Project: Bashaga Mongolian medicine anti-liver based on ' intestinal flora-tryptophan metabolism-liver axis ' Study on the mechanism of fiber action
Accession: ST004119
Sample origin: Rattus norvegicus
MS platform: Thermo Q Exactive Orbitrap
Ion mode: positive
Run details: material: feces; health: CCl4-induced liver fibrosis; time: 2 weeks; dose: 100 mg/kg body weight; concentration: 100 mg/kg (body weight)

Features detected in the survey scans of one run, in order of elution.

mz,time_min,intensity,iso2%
377.2624,7.86,2.1e5,-
300.2718,7.89,2.7e6,-
295.2630,7.89,2.1e5,-
311.2214,7.93,3.8e5,-
349.2347,7.93,3.8e5,-
309.2422,7.93,3.0e5,-
267.2316,7.93,2.0e5,-
441.3724,7.97,2.2e6,-
297.2422,7.97,1.7e6,-
443.1825,7.97,1.5e6,-
217.1951,7.97,7.3e5,-
465.1646,7.97,6.1e5,-
405.3510,7.97,5.7e5,-
343.2991,7.97,4.0e5,-
460.2093,7.97,3.6e5,-
317.2686,7.97,3.3e5,-
483.3442,8.00,2.7e6,-
344.3521,8.00,2.3e6,-
351.2504,8.00,2.1e6,-
311.2577,8.00,2.0e6,-
407.3304,8.00,1.4e6,-
473.3245,8.00,1.1e6,-
367.2992,8.00,8.8e5,-
261.2212,8.00,8.5e5,-
661.5239,8.00,6.8e5,-
461.3626,8.00,6.3e5,-
556.3682,8.00,2.5e5,-
385.3100,8.00,2.2e5,-
383.3305,8.04,2.7e6,-
459.3466,8.04,2.2e6,-
454.3888,8.04,2.0e6,-
522.3552,8.04,1.5e6,-
353.2681,8.04,1.1e6,-
433.3312,8.04,7.1e5,-
550.3560,8.04,4.3e5,-
387.2891,8.08,1.5e6,-
369.3150,8.08,4.2e5,-
387.2527,8.08,2.6e5,-
480.3081,8.11,2.1e6,-
421.3097,8.11,1.5e6,-
417.3365,8.11,1.4e6,-
485.3254,8.11,1.4e6,-
369.2785,8.11,1.1e6,-
467.3151,8.11,1.0e6,-
170.0600,8.11,8.0e5,-
481.3288,8.11,6.4e5,-
471.2719,8.11,5.8e5,-
431.2789,8.11,5.6e5,-
233.1536,8.11,2.7e5,-
318.2459,8.15,2.6e6,-
393.3146,8.15,4.0e5,-
321.2422,8.15,2.6e5,-
565.2727,8.15,2.1e5,-
399.3620,8.15,2.0e5,-
373.2374,8.15,1.9e5,-
438.2976,8.19,2.6e6,-
144.0656,8.19,1.1e6,-
401.3046,8.19,2.2e5,-
130.1540,8.19,1.9e5,-
355.2630,8.22,2.7e6,-
441.3725,8.22,2.6e6,-
423.3255,8.22,1.5e6,-
411.3257,8.22,1.3e6,-
554.4202,8.22,1.3e6,-
337.2734,8.22,8.6e5,-
543.2912,8.22,8.3e5,-
305.2473,8.22,7.7e5,-
345.2786,8.22,7.3e5,-
282.2790,8.22,4.4e5,-
502.3585,8.22,4.4e5,-
309.2573,8.22,4.0e5,-
323.2578,8.22,3.9e5,-
659.3531,8.22,3.9e5,-
414.3445,8.22,3.2e5,-
225.2211,8.22,2.6e5,-
435.3467,8.22,2.4e5,-
126.0552,8.22,2.1e5,-
441.3365,8.26,2.6e6,-
293.2472,8.26,1.7e6,-
405.3000,8.26,1.5e6,-
385.3463,8.26,1.4e6,-
271.2267,8.26,8.1e5,-
237.2212,8.26,7.7e5,-
393.2611,8.26,7.4e5,-
327.2680,8.26,7.1e5,-
255.2317,8.26,6.7e5,-
312.3623,8.26,5.3e5,-
411.2166,8.26,3.7e5,-
473.3084,8.26,3.7e5,-
702.4626,8.26,3.0e5,-
453.2990,8.26,2.9e5,-
403.2840,8.26,2.2e5,-
193.1588,8.30,2.6e6,-
177.1638,8.30,2.3e6,-
189.1638,8.30,2.1e6,-
175.1482,8.30,2.0e6,-
204.1383,8.30,1.7e6,-
233.1899,8.30,1.7e6,-
219.1743,8.30,1.6e6,-
391.3357,8.30,1.6e6,-
515.3345,8.30,1.5e6,-
221.1899,8.30,1.5e6,-
187.1482,8.30,1.4e6,-
203.1794,8.30,1.3e6,-
245.1900,8.30,1.3e6,-
201.1637,8.30,1.2e6,-
215.1794,8.30,1.2e6,-
207.1744,8.30,1.2e6,-
133.1013,8.30,1.1e6,-
397.3100,8.30,1.0e6,-
450.3576,8.30,1.0e6,-
515.3708,8.30,9.7e5,-
147.1168,8.30,9.2e5,-
341.2837,8.30,8.8e5,-
313.2521,8.30,8.7e5,-
159.1169,8.30,7.9e5,-
259.2055,8.30,7.7e5,-
121.1014,8.30,7.7e5,-
173.1326,8.30,6.6e5,-
217.1951,8.30,6.6e5,-
145.1012,8.30,6.5e5,-
229.1949,8.30,6.4e5,-
247.2056,8.30,6.2e5,-
475.3411,8.30,6.0e5,-
109.1016,8.30,5.7e5,-
177.1274,8.30,5.0e5,-
200.2282,8.30,5.0e5,-
464.2901,8.30,4.4e5,-
347.2578,8.30,4.3e5,-
219.2107,8.30,4.0e5,-
485.3608,8.30,3.9e5,-
123.1170,8.30,3.8e5,-
213.1637,8.30,3.7e5,-
273.2211,8.30,3.6e5,-
469.2948,8.30,3.5e5,-
487.3754,8.30,3.3e5,-
505.3508,8.30,3.3e5,-
544.3370,8.30,3.3e5,-
105.0703,8.30,2.7e5,-
199.1482,8.30,2.6e5,-
315.2681,8.30,2.4e5,-
137.0961,8.30,2.2e5,-
195.1744,8.30,2.1e5,-
368.3392,8.30,2.1e5,-
191.1431,8.30,1.9e5,-
407.3306,8.33,2.5e6,-
415.3029,8.33,2.3e6,-
221.1535,8.33,1.7e6,-
455.3137,8.33,1.6e6,-
487.3398,8.33,1.5e6,-
231.1743,8.33,1.4e6,-
337.2370,8.33,1.3e6,-
343.2631,8.33,1.3e6,-
161.1325,8.33,1.2e6,-
191.1794,8.33,8.3e5,-
163.1481,8.33,7.8e5,-
383.2943,8.33,7.5e5,-
466.3686,8.33,7.1e5,-
119.0858,8.33,6.6e5,-
377.3200,8.33,6.3e5,-
395.3308,8.33,6.2e5,-
716.4415,8.33,6.0e5,-
407.3155,8.33,5.5e5,-
679.4743,8.33,5.4e5,-
447.3467,8.33,5.2e5,-
465.3575,8.33,5.0e5,-
185.1326,8.33,4.8e5,-
329.2474,8.33,4.7e5,-
247.1694,8.33,4.6e5,-
320.1042,8.33,4.4e5,-
205.1950,8.33,4.0e5,-
389.2682,8.33,3.9e5,-
489.3194,8.33,3.5e5,-
261.1848,8.33,3.5e5,-
374.2772,8.33,3.4e5,-
193.1224,8.33,3.3e5,-
217.1589,8.33,3.0e5,-
599.3942,8.33,2.9e5,-
575.3917,8.33,2.8e5,-
151.0753,8.33,2.7e5,-
315.2308,8.33,2.7e5,-
171.1169,8.33,2.6e5,-
387.3233,8.33,2.4e5,-
219.1379,8.33,2.4e5,-
191.1066,8.33,2.4e5,-
375.2512,8.33,2.1e5,-
449.2872,8.33,2.0e5,-
112.9671,8.33,2.0e5,-
295.2266,8.37,1.9e6,-
317.2086,8.37,1.8e6,-
480.3448,8.37,1.0e6,-
429.3365,8.37,8.2e5,-
179.1431,8.37,7.5e5,-
482.3604,8.37,7.4e5,-
528.4104,8.37,6.0e5,-
427.2831,8.37,2.8e5,-
608.4307,8.41,9.3e5,-
484.3841,8.41,8.8e5,-
195.9936,8.41,1.9e5,-
440.3583,8.44,1.1e6,-
